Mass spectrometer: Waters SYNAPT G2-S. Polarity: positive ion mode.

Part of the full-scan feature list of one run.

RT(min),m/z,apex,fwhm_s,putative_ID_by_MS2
8.74,804.510,3.0e4,25,
8.74,695.424,2.3e4,12,
8.74,826.524,2.0e4,25,
8.74,622.052,2.0e4,21,
8.74,581.384,1.5e4,21,
8.74,636.727,1.4e4,34,
8.74,620.396,1.1e4,35,
8.74,601.368,8.7e3,26,
8.74,718.441,7.8e3,21,
8.74,715.448,7.2e3,25,
8.74,685.757,7.2e3,35,
8.74,711.460,5.6e3,43,
8.74,589.366,4.5e3,35,
8.74,686.093,4.1e3,30,
8.83,643.411,1.2e5,14,
8.83,665.424,1.1e5,18,
8.83,548.352,9.4e4,14,
8.83,760.484,5.0e4,21,
8.83,782.497,3.1e4,26,
8.83,592.701,2.8e4,21,
8.83,578.026,2.7e4,21,
8.83,654.431,2.0e4,14,
8.83,607.711,1.6e4,26,
8.83,673.914,1.4e4,25,
8.83,656.074,1.1e4,26,
8.83,670.750,6.8e3,48,
8.83,649.417,5.8e3,21,
8.83,611.379,4.3e3,26,
8.83,756.476,3.6e3,39,
8.83,672.409,3.1e3,42,
8.89,496.339,5.0e6,18,LPC 16:0; C24H50NO7P [M+H]+
8.89,519.327,1.6e5,25,
8.89,621.398,7.5e4,18,
8.89,716.458,5.4e4,13,
8.89,104.107,5.0e4,25,
8.89,738.471,5.0e4,21,
8.89,772.471,2.2e4,30,
8.89,833.531,2.0e4,25,
8.89,563.685,1.4e4,25,
8.89,705.465,1.4e4,18,
